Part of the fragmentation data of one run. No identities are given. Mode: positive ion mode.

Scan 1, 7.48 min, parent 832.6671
184.0726/17.4 | 649.5096/15.6 | 773.5052/13.4 | 773.6260/5.4 | 774.5997/100.0 | 788.6122/8.8 | 822.6475/2.1 | 829.9212/2.3

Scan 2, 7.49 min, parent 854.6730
184.0727/11.0 | 796.6187/100.0 | 854.6661/16.3

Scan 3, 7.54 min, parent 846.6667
184.0733/10.6 | 788.6119/100.0 | 846.6621/16.9

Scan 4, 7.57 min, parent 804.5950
184.0728/17.1 | 361.2740/5.3 | 387.2872/5.7 | 444.3230/5.2 | 621.4818/4.6 | 663.5679/5.2 | 745.4825/6.7 | 746.5983/100.0 | 788.6115/3.1 | 796.6184/2.2 | 797.6219/2.5

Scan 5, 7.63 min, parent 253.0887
59.0628/41.2 | 88.9368/2.5 | 114.9513/2.2 | 116.9678/66.4 | 134.9774/5.8 | 152.9882/2.4 | 195.0363/100.0 | 253.0889/10.9

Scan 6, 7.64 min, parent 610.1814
147.0640/2.0 | 221.0837/8.4 | 266.9986/7.7 | 281.0501/9.2 | 311.2563/17.9 | 313.2719/16.3 | 326.9656/1.5 | 337.2729/12.3 | 339.2886/16.0 | 355.0694/48.8 | 371.0995/2.0 | 400.9837/5.8 | 415.0347/4.0 | 489.0568/2.0 | 575.5011/49.0 | 577.1255/2.7 | 593.5162/3.0 | 610.1825/100.0

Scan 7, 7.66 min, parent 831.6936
184.0732/31.4 | 773.6469/65.2 | 831.6927/100.0

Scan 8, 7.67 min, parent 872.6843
184.0731/10.7 | 814.6314/100.0 | 872.6732/31.9

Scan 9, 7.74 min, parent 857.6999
184.0730/15.8 | 195.0354/21.9 | 799.6624/100.0 | 857.7065/16.4

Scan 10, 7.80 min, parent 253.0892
59.0627/44.5 | 88.9372/2.2 | 114.9526/2.3 | 116.9679/68.1 | 134.9783/5.2 | 152.9883/2.2 | 195.0356/100.0 | 253.0882/13.3

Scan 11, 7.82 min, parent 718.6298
100.1123/20.6 | 124.9981/3.7 | 184.0726/40.1 | 343.2912/4.6 | 359.3275/3.1 | 577.5298/17.9 | 658.4899/8.5 | 660.6510/6.4 | 718.6331/100.0

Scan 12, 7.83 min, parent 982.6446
184.0728/11.3 | 787.6674/9.8 | 788.6592/100.0

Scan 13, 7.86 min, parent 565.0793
195.0359/23.0 | 310.9926/4.5 | 329.0092/11.4 | 371.0534/100.0 | 548.3367/3.9 | 565.0848/11.6

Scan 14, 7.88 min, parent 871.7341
184.0735/16.8 | 813.6805/100.0 | 871.7341/12.8

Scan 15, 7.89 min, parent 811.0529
184.0738/26.9 | 264.2683/10.8 | 605.6047/2.7 | 612.5912/2.8 | 626.5602/3.5 | 626.5854/13.5 | 627.5337/3.4 | 627.5853/55.5 | 628.5981/2.6 | 630.6119/21.9 | 648.6259/3.2 | 750.5722/11.3 | 750.5976/3.2 | 751.5079/2.9 | 751.5800/100.0 | 752.5664/5.1 | 786.5901/6.9 | 792.6691/41.0

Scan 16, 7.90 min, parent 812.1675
184.0728/100.0 | 626.5836/7.7 | 627.5900/11.0 | 628.5820/9.9 | 652.6028/7.3 | 653.5997/7.3 | 750.5821/15.4 | 751.5938/14.8 | 752.5759/10.6 | 776.5974/23.1 | 777.5914/14.1 | 787.6627/64.3 | 788.6147/11.2 | 788.6681/62.5 | 793.6774/8.8 | 809.6440/98.3 | 810.6506/95.6 | 812.1661/30.2

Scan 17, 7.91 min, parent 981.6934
184.0734/13.0 | 787.6655/100.0 | 981.6929/20.2

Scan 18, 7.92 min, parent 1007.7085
184.0734/11.5 | 813.6807/100.0 | 1007.7051/21.9

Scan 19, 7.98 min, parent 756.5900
184.0720/4.5 | 322.3516/1.7 | 335.3260/1.5 | 337.2722/38.3 | 365.3053/1.1 | 418.3026/1.1 | 420.3216/17.6 | 460.2845/2.4 | 551.4934/1.3 | 615.5720/11.6 | 738.5831/1.1 | 756.5844/100.0

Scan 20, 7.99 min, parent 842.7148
59.0637/3.2 | 184.0722/25.2 | 185.0765/3.2 | 264.2677/2.1 | 604.6079/5.5 | 680.6696/2.1 | 766.6501/15.2 | 784.5798/100.0 | 813.6862/3.9 | 824.6985/2.3 | 835.6519/2.5

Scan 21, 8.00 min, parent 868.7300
184.0743/13.3 | 792.6530/2.4 | 810.5964/100.0

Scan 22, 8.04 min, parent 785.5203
184.0727/100.0 | 185.0762/4.9 | 217.0181/19.9 | 236.2376/3.7 | 264.2689/14.2 | 265.2699/7.5 | 283.2845/2.6 | 586.5784/3.4 | 587.5903/10.5 | 591.4911/22.0 | 604.6020/6.6 | 605.6038/32.8 | 623.6107/4.7 | 644.6101/2.9 | 644.6329/4.0 | 750.6473/3.4 | 767.6538/85.8 | 783.0863/3.0

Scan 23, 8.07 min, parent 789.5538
116.9680/2.9 | 184.0735/100.0 | 185.0763/14.2 | 186.0780/3.6 | 195.0361/62.6 | 771.6641/3.2 | 789.5486/9.0

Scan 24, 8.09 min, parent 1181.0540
313.2724/22.4 | 339.2882/19.6 | 551.4995/62.4 | 569.5123/3.6 | 577.5152/57.7 | 586.5353/21.6 | 595.5296/13.1 | 612.5520/100.0 | 1181.0536/13.2

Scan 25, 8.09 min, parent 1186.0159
591.4934/40.9 | 617.5103/100.0 | 1186.0103/37.9

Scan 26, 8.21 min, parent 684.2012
147.0654/0.9 | 207.0354/1.9 | 221.0835/4.0 | 239.0911/0.7 | 266.9982/1.9 | 281.0500/2.9 | 295.1105/0.7 | 341.0164/16.0 | 355.0692/11.3 | 359.0325/3.0 | 400.9861/2.0 | 415.0426/0.9 | 429.0869/25.4 | 474.9999/0.9 | 489.0494/1.3 | 681.9970/0.9 | 684.1987/100.0

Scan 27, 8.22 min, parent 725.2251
59.0631/9.3 | 116.9689/5.6 | 195.0363/100.0 | 427.0042/4.1 | 427.0176/6.1 | 603.0298/7.9 | 621.0452/19.0 | 621.0869/3.3 | 643.5331/25.8 | 664.9630/2.6 | 665.0043/7.2 | 666.4852/5.8 | 725.2264/58.5

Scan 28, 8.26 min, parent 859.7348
184.0727/16.8 | 801.6809/100.0 | 859.7219/23.8

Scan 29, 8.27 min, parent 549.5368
107.0498/17.7 | 108.0527/4.6 | 149.0602/48.4 | 150.0634/17.4 | 163.1121/6.5 | 164.1156/3.3 | 167.0706/25.7 | 168.0738/9.3 | 205.1229/3.9 | 219.1741/3.0 | 220.1793/2.5 | 419.3518/34.9 | 420.3553/92.4 | 475.4136/20.6 | 476.4170/100.0 | 532.4802/23.0

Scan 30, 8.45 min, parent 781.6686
59.0642/7.2 | 184.0728/5.3 | 185.0715/2.4 | 576.5624/2.8 | 579.5298/4.3 | 598.4915/11.9 | 598.5543/2.9 | 619.5286/57.4 | 619.5634/7.0 | 677.5613/3.1 | 721.4810/3.8 | 721.4948/3.6 | 722.4830/7.8 | 746.5936/2.4 | 746.6314/9.7 | 764.5392/5.7 | 764.6431/3.3 | 781.6609/100.0

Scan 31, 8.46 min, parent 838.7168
184.0722/5.5 | 654.6110/7.1 | 655.6177/48.8 | 778.6056/8.4 | 779.6087/100.0

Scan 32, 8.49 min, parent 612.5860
167.1415/2.5 | 264.2679/42.0 | 267.0003/2.1 | 313.2723/50.5 | 339.2866/52.3 | 487.0596/2.9 | 577.5199/100.0 | 579.5369/10.9 | 594.5928/7.9 | 594.6168/6.3 | 595.5156/25.3

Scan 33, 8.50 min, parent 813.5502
184.0734/100.0 | 217.0180/62.8 | 264.2688/6.4 | 265.2704/3.7 | 615.6277/4.8 | 619.5252/92.9 | 632.6376/2.7 | 633.6356/16.1 | 795.6876/42.0 | 813.5519/39.8

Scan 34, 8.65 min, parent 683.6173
59.0626/62.4 | 60.0676/7.4 | 278.2869/2.9 | 382.3308/2.2 | 488.9850/3.8 | 489.3861/2.5 | 579.5421/5.5 | 586.4462/2.8 | 605.5562/7.8 | 607.6252/5.7 | 620.6088/7.1 | 623.2538/1.4 | 625.3802/4.3 | 625.6287/9.3 | 666.4470/5.9 | 666.4845/5.9 | 666.6110/3.0 | 683.6208/100.0

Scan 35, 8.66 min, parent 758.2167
147.0645/1.9 | 184.0724/15.8 | 207.0317/1.7 | 221.0826/4.5 | 266.9971/1.0 | 281.0506/11.5 | 295.1004/1.2 | 299.0616/2.4 | 326.9637/1.3 | 341.0157/6.7 | 355.0674/5.1 | 415.0369/4.8 | 429.0836/7.0 | 429.1067/0.9 | 474.9959/1.1 | 478.3172/0.9 | 503.1064/11.6 | 758.2161/100.0

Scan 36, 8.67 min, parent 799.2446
59.0622/4.4 | 184.0730/3.1 | 217.0173/58.1 | 393.0365/2.9 | 411.0441/100.0 | 587.0596/5.0 | 605.0740/33.4 | 799.2474/42.8

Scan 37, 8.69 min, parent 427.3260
59.0658/2.1 | 162.9447/16.6 | 180.9536/5.6 | 184.0773/3.8 | 222.0125/2.1 | 232.9793/4.2 | 233.0047/2.1 | 264.2650/14.2 | 288.9384/2.4 | 306.9071/4.9 | 324.3163/5.0 | 344.9879/3.9 | 367.0685/2.7 | 373.8732/5.4 | 409.3412/4.2 | 410.3970/2.8 | 418.3175/40.2 | 427.3260/100.0

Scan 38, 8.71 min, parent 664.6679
59.0633/11.9 | 265.2696/2.4 | 266.2841/1.4 | 278.2822/4.3 | 279.2882/7.5 | 280.2927/4.0 | 496.2710/1.4 | 588.6027/1.5 | 606.6025/1.8 | 608.3933/2.4 | 616.6348/1.8 | 628.6365/2.2 | 629.5281/3.4 | 644.5866/1.4 | 644.6224/1.4 | 646.6372/48.4 | 647.5422/6.2 | 664.6678/100.0

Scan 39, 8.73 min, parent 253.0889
59.0629/43.6 | 88.9366/2.6 | 114.9520/2.3 | 116.9680/70.6 | 134.9785/5.4 | 152.9876/2.2 | 195.0361/100.0 | 253.0902/11.2

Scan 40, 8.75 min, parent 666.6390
59.0618/2.5 | 252.2655/8.4 | 264.2677/26.7 | 282.2786/7.7 | 311.2913/11.0 | 339.2902/4.7 | 367.3228/3.6 | 369.3541/24.9 | 618.6167/10.6 | 630.6119/32.0 | 631.5632/29.0 | 648.6279/100.0 | 648.6861/3.2 | 649.5556/4.3 | 658.6022/14.2 | 666.6336/51.5

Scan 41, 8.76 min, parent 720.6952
59.0625/10.9 | 184.0710/2.5 | 264.2655/0.6 | 369.3552/1.0 | 579.5342/24.2 | 635.5326/2.3 | 635.5684/0.9 | 644.6440/4.8 | 645.3280/0.6 | 658.5259/0.9 | 660.6065/0.9 | 662.6458/3.4 | 703.5369/1.3 | 718.3390/1.0 | 720.6900/100.0

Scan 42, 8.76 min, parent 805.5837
116.9656/6.4 | 184.0735/5.8 | 195.0353/100.0 | 341.3062/16.0 | 342.3105/9.2 | 359.3179/12.8 | 360.3162/12.7 | 429.2505/19.0 | 430.2470/13.8 | 621.4949/5.9 | 622.4783/15.4 | 701.5430/6.2 | 745.4874/12.0 | 745.5028/8.0 | 745.5799/6.4 | 746.4980/10.4 | 747.5367/9.6 | 770.5574/6.5

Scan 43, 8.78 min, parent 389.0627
116.9677/25.4 | 134.9789/3.8 | 152.9886/2.0 | 195.0358/100.0 | 371.0542/21.4 | 389.0639/7.5

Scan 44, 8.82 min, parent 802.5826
164.9903/2.7 | 184.0723/58.5 | 185.0766/9.0 | 267.2665/9.5 | 341.3046/48.3 | 359.3135/100.0 | 427.2492/92.3 | 483.3852/18.3 | 493.4275/5.0 | 599.5167/2.4 | 625.4623/2.4 | 643.6666/2.5 | 661.6725/2.5 | 767.4763/4.0 | 767.5432/2.7 | 784.6782/3.1 | 785.5538/12.7 | 802.5792/23.9

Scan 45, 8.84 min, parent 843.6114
59.0623/5.0 | 184.0734/7.0 | 195.0409/0.8 | 217.0173/15.5 | 218.0190/5.2 | 219.0239/0.9 | 647.5527/2.8 | 648.5562/7.7 | 649.5620/24.1 | 723.5432/3.1 | 723.5648/1.2 | 724.5289/0.7 | 783.4663/0.6 | 783.5577/0.8 | 785.5825/3.3 | 785.6411/0.8 | 841.0349/0.6 | 843.6011/100.0

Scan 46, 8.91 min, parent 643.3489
267.2682/2.7 | 268.2725/2.2 | 341.3046/36.9 | 342.3083/33.1 | 606.6211/3.0 | 607.5640/26.5 | 608.5659/100.0 | 610.1849/5.0 | 626.5779/5.3

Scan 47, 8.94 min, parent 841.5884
184.0714/3.9 | 217.0172/53.9 | 647.5540/100.0 | 841.5814/73.1

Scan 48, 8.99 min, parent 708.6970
59.0630/16.7 | 264.2699/1.2 | 409.3314/2.0 | 411.3474/1.8 | 435.3466/1.0 | 437.3604/0.6 | 463.3787/0.6 | 491.4084/1.1 | 519.4361/0.7 | 547.4701/0.6 | 575.5020/1.0 | 603.5330/0.9 | 632.6323/4.6 | 649.5626/1.0 | 650.6414/0.9 | 708.6953/100.0

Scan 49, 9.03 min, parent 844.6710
116.9679/3.3 | 184.0732/11.0 | 195.0357/66.3 | 217.0166/1.6 | 632.6317/3.5 | 650.5677/3.0 | 786.5962/8.7 | 844.6818/100.0

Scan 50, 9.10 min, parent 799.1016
217.0181/52.7 | 393.0374/3.0 | 411.0467/100.0 | 587.0629/4.3 | 605.0729/33.8 | 799.1035/20.6

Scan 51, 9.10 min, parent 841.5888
184.0736/2.3 | 217.0180/54.1 | 647.5564/99.3 | 841.5848/100.0

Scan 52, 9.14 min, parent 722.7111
59.0630/12.0 | 264.2711/0.6 | 278.2845/0.5 | 369.3526/1.1 | 425.3621/0.6 | 581.5352/0.7 | 607.5647/2.8 | 646.6493/3.4 | 664.6565/1.4 | 704.6935/1.4 | 705.4996/2.3 | 720.3947/0.7 | 722.7137/100.0

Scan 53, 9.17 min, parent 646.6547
252.2716/2.1 | 264.2689/22.4 | 266.2851/1.7 | 268.2616/0.7 | 278.2844/12.4 | 282.2774/3.4 | 292.2969/1.1 | 296.2927/1.2 | 343.3147/1.2 | 453.0993/1.1 | 609.5644/1.5 | 611.5753/8.6 | 616.6339/1.5 | 616.6581/0.7 | 628.6364/7.9 | 629.5890/1.2 | 644.5512/1.1 | 646.6456/100.0

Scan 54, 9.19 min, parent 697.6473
59.0629/100.0 | 300.2861/8.6 | 339.2880/5.8 | 340.3010/6.8 | 341.3026/18.8 | 369.3571/9.4 | 370.3582/9.0 | 398.3233/7.1 | 424.3418/5.9 | 580.5312/19.4 | 582.5450/81.1 | 634.6436/11.0 | 652.6609/36.9 | 662.5623/7.3 | 679.6550/6.9 | 679.6736/27.9 | 680.5779/10.9 | 680.6214/7.4

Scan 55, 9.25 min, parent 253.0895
59.0629/42.5 | 88.9377/2.2 | 114.9526/2.1 | 116.9683/66.7 | 134.9787/5.8 | 195.0362/100.0 | 253.0904/12.2

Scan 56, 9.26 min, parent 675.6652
360.3508/35.3 | 638.5728/2.7 | 640.6241/100.0 | 642.2833/2.0 | 658.6365/5.3 | 675.6592/10.8

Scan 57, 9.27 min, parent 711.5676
59.0627/71.3 | 411.3445/18.6 | 412.3585/12.8 | 437.3645/24.2 | 438.3649/29.9 | 439.3807/10.4 | 440.3782/14.7 | 465.3949/9.4 | 466.3973/18.0 | 468.4107/9.7 | 493.4223/20.1 | 494.4304/47.5 | 496.4495/10.2 | 522.4545/7.7 | 549.4846/10.2 | 550.4892/16.3 | 578.5237/21.4 | 711.5718/100.0

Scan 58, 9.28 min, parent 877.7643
59.0627/3.4 | 184.0754/6.3 | 217.0186/7.5 | 218.0228/3.4 | 253.0967/2.7 | 577.5178/4.3 | 603.5234/4.4 | 604.5298/8.3 | 681.6198/4.9 | 682.6281/6.8 | 683.6121/9.9 | 683.6380/7.0 | 773.5531/6.3 | 817.5326/2.7 | 817.5606/2.7 | 818.5395/4.0 | 842.7383/4.1 | 877.7516/100.0

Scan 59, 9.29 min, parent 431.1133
116.9680/14.6 | 134.9763/2.7 | 195.0352/69.7 | 237.0817/100.0 | 431.1141/11.5

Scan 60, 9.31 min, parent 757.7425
83.0858/1.4 | 100.1123/26.1 | 184.0696/1.3 | 337.2412/7.6 | 338.2408/6.5 | 355.2506/1.4 | 356.2554/2.3 | 416.3065/1.0 | 675.5840/49.2 | 696.5782/2.2 | 697.5844/28.2 | 715.5975/1.1 | 757.7385/100.0

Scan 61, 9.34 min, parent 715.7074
59.0625/100.0 | 165.0945/2.3 | 433.3450/2.5

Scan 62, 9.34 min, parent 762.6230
184.0728/5.2 | 463.3769/11.6 | 465.3928/39.7 | 467.4135/6.0 | 491.4081/17.5 | 493.4221/2.4 | 517.4245/8.4 | 519.4407/19.7 | 521.4543/2.5 | 545.4548/25.3 | 547.4714/8.7 | 573.4885/12.3 | 575.5027/3.2 | 601.5183/11.2 | 680.6207/100.0 | 702.5974/5.0 | 745.6270/4.6

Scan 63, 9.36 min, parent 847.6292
59.0628/2.0 | 116.9678/3.9 | 184.0733/2.4 | 195.0358/100.0 | 680.6201/15.2 | 789.6231/3.6

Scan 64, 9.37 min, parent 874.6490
217.0178/42.8 | 680.6199/96.9 | 874.6479/100.0

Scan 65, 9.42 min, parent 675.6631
360.3523/19.0 | 640.6268/100.0 | 658.6389/2.4 | 675.6620/6.5

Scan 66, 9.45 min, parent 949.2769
59.0623/5.1 | 889.6077/1.2 | 949.2819/100.0

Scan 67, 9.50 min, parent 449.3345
59.0622/54.7 | 116.9673/1.6 | 195.0333/11.2 | 195.0474/3.0 | 255.0921/3.5 | 284.9731/1.2 | 381.3243/2.8 | 389.0064/1.4 | 449.3329/100.0

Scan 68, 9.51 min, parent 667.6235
59.0624/7.1 | 137.1308/3.6 | 341.2963/8.5 | 369.3520/71.8 | 370.3517/47.4 | 370.3791/17.8 | 371.0470/3.0 | 383.3493/9.0 | 473.4882/13.4 | 632.6528/7.7 | 649.5919/15.7 | 649.6176/100.0 | 649.6464/7.8 | 650.6600/15.7 | 667.6321/54.5

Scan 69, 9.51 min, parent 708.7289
59.0625/13.5 | 255.2116/2.0 | 323.2536/3.4 | 369.3358/3.7 | 369.3555/10.0 | 370.3582/1.6 | 371.3665/3.3 | 593.5164/4.6 | 607.3899/5.2 | 648.5664/11.9 | 649.5613/1.6 | 650.6834/6.5 | 673.5765/8.8 | 690.7038/5.6 | 691.4792/4.4 | 691.5961/3.3 | 706.3928/2.2 | 708.7276/100.0

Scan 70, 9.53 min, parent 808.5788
88.0767/0.7 | 146.9816/0.7 | 184.0724/6.3 | 495.4337/0.7 | 521.4554/5.0 | 537.4561/0.8 | 549.4826/16.3 | 577.5161/18.4 | 579.5375/0.9 | 603.5067/0.7 | 603.5395/1.3 | 625.5128/5.5 | 647.5482/1.0 | 749.5093/7.7 | 749.5659/1.1 | 750.6323/1.8 | 791.6841/1.0 | 808.5762/100.0

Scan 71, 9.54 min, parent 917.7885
59.0620/2.9 | 195.0355/11.5 | 196.0389/2.8 | 600.5104/2.7 | 602.5176/4.8 | 616.4984/1.7 | 617.5121/2.3 | 618.5112/6.2 | 750.4554/2.4 | 822.4767/3.5 | 832.5765/4.1 | 840.4727/2.7 | 852.5058/2.7 | 857.5508/2.7 | 882.5658/2.6 | 882.7653/4.6 | 900.7943/2.7 | 917.7892/100.0

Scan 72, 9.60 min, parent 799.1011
217.0178/49.2 | 393.0370/3.6 | 411.0452/100.0 | 587.0632/7.8 | 605.0740/33.3 | 799.0984/20.1

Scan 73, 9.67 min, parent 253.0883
59.0632/41.7 | 88.9377/2.3 | 114.9517/2.9 | 116.9683/66.1 | 134.9785/6.1 | 152.9892/3.3 | 195.0367/100.0 | 253.0916/10.0

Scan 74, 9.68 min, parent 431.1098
116.9683/16.0 | 134.9776/4.4 | 195.0352/68.2 | 237.0830/100.0 | 431.1088/9.2

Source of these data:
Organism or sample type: Homo sapiens
Clinical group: healthy control
Method: positive mode QTOF
Material: fasted plasma
Project: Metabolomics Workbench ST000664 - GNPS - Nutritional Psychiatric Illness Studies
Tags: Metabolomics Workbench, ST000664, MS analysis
